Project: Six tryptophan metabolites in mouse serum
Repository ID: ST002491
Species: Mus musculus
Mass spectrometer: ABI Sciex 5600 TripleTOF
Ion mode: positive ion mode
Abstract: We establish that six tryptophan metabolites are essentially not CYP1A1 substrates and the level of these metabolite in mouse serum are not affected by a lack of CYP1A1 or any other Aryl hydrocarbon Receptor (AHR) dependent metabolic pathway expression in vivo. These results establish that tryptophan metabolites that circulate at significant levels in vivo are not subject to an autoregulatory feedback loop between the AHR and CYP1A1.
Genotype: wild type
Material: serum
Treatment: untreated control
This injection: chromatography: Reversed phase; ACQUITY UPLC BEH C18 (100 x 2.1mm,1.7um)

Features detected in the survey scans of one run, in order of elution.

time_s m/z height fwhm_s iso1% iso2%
936 562.3282 2.8e3 7 - -
936 311.1633 2.5e3 10 - -
936 626.2943 2.3e3 7 - -
936 294.1892 2.2e3 10 - -
936 862.5455 1.9e3 17 - -
936 341.3065 1.8e3 10 - -
939 290.6495 4.2e3 10 - -
939 868.5299 4.1e3 10 - -
939 697.5253 3.6e3 26 - -
939 546.2839 3.3e3 19 - -
939 776.5253 3.2e3 19 - -
939 555.3506 2.8e3 12 - -
939 888.5582 2.6e3 12 - -
939 646.2803 2.2e3 12 - -
939 378.2092 2.0e3 17 - -
939 779.5489 1.9e3 17 - -
939 315.1779 1.8e3 69 - -
941 397.3837 3.7e3 21 27 -
941 441.2908 2.8e3 17 - -
941 401.2891 2.7e3 17 - -
941 778.5370 1.8e3 31 - -
946 662.4399 2.0e3 10 55 -
946 650.4389 2.0e3 29 - -
948 329.2701 2.3e3 33 - -
948 382.2248 1.9e3 21 - -
948 664.4165 1.9e3 14 42 -
950 468.3907 2.5e3 10 27 -
953 423.2524 7.7e3 19 29 50
953 429.3194 2.9e3 10 - -
953 424.3639 2.9e3 12 26 -
953 267.2674 1.9e3 26 - -
955 550.3873 1.1e4 10 31 8
955 791.5651 3.5e3 45 - -
955 572.3700 3.2e3 7 - -
955 310.3113 2.7e3 21 21 -
958 482.3251 8.4e4 10 26 5
958 504.3066 5.7e3 14 - -
960 546.3538 2.2e5 12 30 5
960 552.3328 3.2e4 12 62 -
960 522.7101 2.4e4 10 - -
960 814.0151 2.2e4 10 94 -
960 290.6500 1.0e4 12 31 -
960 506.3618 1.0e4 12 46 -
960 535.3564 8.3e3 12 88 -
960 538.3536 4.8e3 10 - -
960 291.6482 4.5e3 12 38 -
960 556.3566 3.3e3 12 - -
960 312.1604 2.6e3 14 - -
960 532.3083 2.3e3 12 - -
960 273.6736 2.2e3 14 - -
962 524.3709 3.6e6 10 30 7
962 543.3452 1.9e4 12 57 -
962 281.6636 1.5e4 12 28 -
962 813.5173 9.0e3 12 - -
962 551.3317 7.4e3 10 83 -
962 311.1631 7.3e3 14 34 -
962 806.0321 5.5e3 10 - -
962 817.0159 3.3e3 10 - -
962 809.0369 3.3e3 10 - -
962 294.1883 3.2e3 17 - -
962 563.3218 3.0e3 14 - -
962 289.6507 2.6e3 12 - -
962 824.5664 2.3e3 24 - -
962 274.1756 1.9e3 10 - -
962 620.2987 1.8e3 12 - -
965 626.2979 4.3e3 12 - -
965 828.5538 2.7e3 36 - -
965 608.3218 2.2e3 14 - -
965 869.5367 1.9e3 14 56 -
967 790.5611 6.7e3 17 - -
967 594.4498 3.2e3 10 - -
967 772.5493 3.1e3 29 - -
967 604.3131 2.7e3 12 - -
967 773.5539 2.6e3 17 - -
967 614.3416 2.6e3 21 - -
967 792.5715 2.4e3 14 - -
969 329.2690 5.1e3 10 - -
972 719.5697 4.5e3 38 - -
972 420.3104 3.0e3 10 - -
972 404.2876 2.3e3 14 - -
972 864.5490 1.8e3 14 46 -
974 507.2732 4.9e3 7 31 -
979 550.3878 1.1e5 12 32 7
979 303.2332 9.9e4 10 23 3
979 572.3694 2.9e4 10 30 8
979 508.3408 6.4e3 10 34 -
979 359.1530 5.9e3 10 22 42
979 285.2222 5.2e3 10 26 -
979 347.1960 3.0e3 10 29 -
979 538.3877 2.1e3 14 - -
979 341.1789 1.9e3 10 - -
981 303.6575 2.5e3 10 - -
981 822.5523 2.4e3 21 - -
984 720.5737 2.1e3 26 - -
986 355.2854 1.2e4 12 26 -
986 337.2744 4.5e3 10 24 -
986 300.2905 1.9e3 7 - -
988 263.2373 3.1e3 10 - -
988 580.4335 1.8e3 14 39 -
991 317.1798 2.2e3 10 - -
993 279.2327 9.1e4 10 20 -
993 335.1523 8.0e3 10 24 41
993 466.3303 6.5e3 12 34 -
993 261.2220 3.6e3 12 - -
993 552.4023 3.4e3 7 - -
993 379.2847 2.9e3 7 - -
993 323.1962 2.1e3 14 27 -
996 508.3766 2.7e3 10 33 -
1000 510.3931 1.9e4 10 28 -
1000 468.3453 8.6e3 10 30 9
1005 312.3268 6.7e3 24 22 -
1007 650.4394 8.3e3 12 38 -
1007 672.4213 2.4e3 14 - -
1010 355.2851 8.3e4 10 24 4
1010 377.2670 3.2e4 12 24 4
1010 337.2747 2.0e4 10 22 -
1010 538.3879 1.8e4 21 32 8
1010 263.2378 1.7e4 10 18 -
1010 372.3121 8.3e3 10 27 -
1010 245.2270 3.7e3 10 - -
1010 560.3709 3.6e3 19 50 -
1010 411.2049 1.8e3 10 - -
1010 197.1196 1.8e3 10 - -
1010 439.2378 1.8e3 10 - -
1012 576.4045 2.8e3 10 - -
1017 427.2829 3.3e3 7 - -
1017 405.3009 2.3e3 10 - -
1019 367.1898 1.0e4 12 24 40
1019 487.3609 2.2e3 21 - -
1019 326.1628 2.0e3 10 - -
1019 229.2163 2.0e3 10 - -
1019 526.4334 1.8e3 21 - -
1022 438.3801 5.9e3 21 27 -
1022 399.3089 4.1e3 24 25 -
1022 394.3533 3.1e3 21 - -
1024 311.2951 4.8e3 24 31 -
1024 293.2850 2.1e3 26 - -
1024 351.2896 1.9e3 17 29 -
1029 482.4061 3.8e3 21 34 -
1029 496.3406 3.2e3 52 34 -
1031 538.3877 1.4e5 10 29 6
1031 560.3690 2.8e4 10 34 7
1031 443.3352 6.3e3 19 25 -
1031 317.2479 5.7e3 10 - -
1031 288.6717 2.4e3 10 - -
1031 297.6568 1.8e3 10 - -
1034 583.3876 1.9e3 10 - -
1036 336.2788 7.4e3 36 - -
1036 256.2642 4.8e3 10 22 -
1038 689.5600 1.7e4 36 45 13
1041 329.2479 3.7e5 12 23 3
1041 311.2374 1.9e4 12 27 -
1041 383.1682 4.5e3 12 - -
1041 359.3169 4.0e3 17 28 -
1041 383.2186 2.1e3 10 - -
1043 385.1675 1.6e4 12 25 49
1043 711.5417 1.2e4 17 40 13
1043 373.2123 9.8e3 12 26 -
1043 367.1953 7.5e3 12 21 12
1043 346.2751 5.8e3 10 - -
1043 305.2477 5.1e3 10 11 -
1043 812.5430 4.1e3 12 58 -
1043 506.2220 3.1e3 14 - -
1043 343.2647 2.4e3 17 - -
1043 327.2315 2.3e3 10 - -
1043 868.5340 2.1e3 14 - -
1043 335.1257 1.9e3 24 - -
1043 250.1785 1.8e3 100 - -
1045 336.7809 4.0e3 33 - -
1045 341.3053 3.0e3 19 - -
1045 309.2266 2.3e3 24 - -
1045 507.2238 2.0e3 10 - -
1048 385.3471 2.1e3 40 - -
1050 255.2322 4.2e4 10 17 -
1050 237.2212 2.4e4 10 18 -
1050 352.1791 8.7e3 12 29 43
1050 219.2103 4.5e3 10 - -
1050 311.1518 3.6e3 12 33 62
1060 621.3029 6.8e3 36 - -
1062 603.2938 9.2e3 36 42 -
1062 643.2849 5.9e3 38 32 -
1064 531.2765 9.9e3 10 56 -
1064 553.2580 4.9e3 12 - -
1064 579.2932 2.4e3 14 - -
1064 383.3675 2.4e3 24 36 -
1064 597.3035 2.1e3 14 - -
1067 269.2268 5.6e3 17 - -
1067 548.3002 4.8e3 7 - -
1067 721.5825 3.9e3 21 - -
1067 401.3410 3.4e3 19 - -
1067 338.2779 3.0e3 24 - -
1067 438.3764 2.9e3 17 - -
1067 525.3716 2.4e3 14 - -
1069 580.4344 1.9e4 14 35 -
1069 846.5542 3.9e3 21 - -
1069 376.3162 2.3e3 19 - -
1069 368.3422 2.1e3 14 - -
1069 361.2921 2.1e3 10 - -
1072 360.3236 1.9e4 26 33 -
1072 287.2354 6.6e3 14 - -
1072 440.2666 2.7e3 19 - -
1072 301.1631 2.3e3 17 - -
1072 336.3257 2.0e3 29 - -
1072 605.3007 2.0e3 17 - -
1074 338.3418 8.1e5 24 29 4
1074 305.2471 7.9e4 10 24 -
1074 675.6757 4.9e4 19 54 14
1074 361.1666 6.8e3 10 - -
1074 622.3041 4.0e3 14 - -
1074 602.4134 3.7e3 14 - -
1074 363.1632 3.1e3 10 - -
1074 349.2049 1.9e3 19 - -
1076 321.3148 1.2e4 24 27 -
1076 422.2917 3.9e3 24 - -
1076 303.3039 2.2e3 21 - -
1079 337.2746 7.0e3 26 - -
1079 188.6475 2.5e3 29 - -
1079 392.3144 2.3e3 31 - -
1079 331.2076 1.9e3 36 - -
1079 357.3126 1.8e3 12 - -
1081 396.2597 2.5e3 29 - -
1083 553.4064 3.4e3 14 - -
1083 361.2712 2.8e3 10 - -
1083 374.3025 2.1e3 17 - -
1086 213.1098 2.7e3 21 - -
1086 597.3106 2.0e3 19 - -
1086 271.1522 1.8e3 17 - -
1088 122.0959 2.7e3 67 - -
1088 368.3409 1.9e3 31 - -
1088 182.9610 1.8e3 50 - -
1091 393.2971 2.2e3 19 - -
1093 852.5490 2.6e3 31 80 -
1095 659.2869 1.0e4 10 37 -
1095 637.3070 9.0e3 12 - -
1098 263.2373 9.0e4 12 21 -
1098 337.1675 3.3e4 12 20 44
1098 245.2269 1.3e4 12 17 -
1098 325.2119 9.1e3 12 17 -
1098 342.7803 8.5e3 31 32 -
1098 552.4027 8.5e3 29 - -
1098 319.1949 6.1e3 12 21 -
1098 335.1661 5.7e3 12 20 -
1098 279.2327 4.7e3 14 - -
1098 367.3360 4.6e3 71 - -
1098 614.4005 4.5e3 10 46 -
1098 319.2241 3.5e3 7 - -
1098 772.5504 3.0e3 17 45 -
1098 297.2429 3.0e3 21 - -
1098 207.1751 2.6e3 12 - -
1098 179.1431 2.4e3 14 - -
1098 822.5494 2.3e3 26 - -
1098 295.2268 2.0e3 10 - -
1100 281.2482 1.3e5 12 24 3
1100 723.5412 5.1e4 14 48 13
1100 812.5412 1.0e4 14 48 28
1100 790.5587 9.6e3 26 55 20
1100 826.5374 6.3e3 12 46 -
1100 335.2196 6.1e3 10 - -
1100 543.4776 5.4e3 10 - -
1100 574.3844 5.3e3 12 - -
1100 303.2175 4.2e3 14 - -
1100 561.4881 3.9e3 10 - -
1100 353.2674 3.3e3 7 - -
1100 225.1853 3.0e3 12 - -
1100 341.1631 3.0e3 14 - -
1100 211.1695 2.8e3 12 - -
1100 197.1537 2.4e3 10 - -
1100 393.1983 2.3e3 17 - -
1100 370.2575 2.3e3 33 51 -
1100 193.1583 2.3e3 12 - -
1100 844.5365 2.2e3 19 41 -
1100 458.2230 2.1e3 12 - -
1100 870.5504 2.1e3 14 58 -
1100 185.1540 1.8e3 12 - -
1100 520.3382 1.8e3 17 46 -
1100 250.1780 1.8e3 59 - -
1100 459.2251 1.8e3 12 - -
1102 701.5592 5.4e4 26 50 12
1102 313.2742 6.0e3 12 - -
1102 628.4307 5.3e3 14 48 -
1102 375.2276 4.1e3 7 - -
1102 387.1839 3.6e3 14 32 -
1102 391.2847 2.6e3 36 - -
1102 331.2083 2.4e3 14 - -
1105 331.2638 5.4e4 12 23 4
1105 606.4488 1.1e4 17 42 -
1105 351.2837 2.7e3 33 37 -
1105 500.4826 2.0e3 36 - -
1105 578.4199 1.9e3 12 - -
1107 342.2783 1.8e4 31 - -
1107 357.3000 9.9e3 12 24 -
1107 540.4457 1.8e3 26 - -
1110 339.2894 3.9e3 14 - -
1110 379.2434 3.2e3 31 51 -
1110 380.2414 2.1e3 43 - -
1112 496.4204 2.8e3 29 29 -
1114 457.3500 2.2e3 29 - -
1114 452.3945 2.2e3 29 35 -
1124 552.4021 9.2e4 10 32 7
1124 574.3844 1.7e4 10 33 7
1124 295.6780 1.8e3 12 - -
1143 804.5531 1.0e4 29 51 -
1145 357.3002 5.1e4 12 23 4
1145 379.2822 2.9e4 12 23 4
1145 339.2898 2.0e4 12 27 5
1145 265.2526 8.8e3 10 16 -
1145 381.3517 6.2e3 29 32 -
1145 441.2525 3.2e3 12 27 -
1145 198.1269 3.2e3 12 23 -
1145 826.5354 3.0e3 26 - -
1145 509.2790 2.4e3 14 35 -
1145 376.2737 2.4e3 10 36 -
1145 487.2970 2.1e3 36 37 -
1150 578.4180 5.3e3 14 40 11
1164 520.3381 2.3e3 10 - -
1171 241.8839 5.6e3 17 22 11
1178 122.9637 1.5e4 26 7 -
1181 287.8892 2.3e3 19 - -
1181 363.7907 2.3e3 21 - -
1183 246.8626 3.8e3 21 13 -
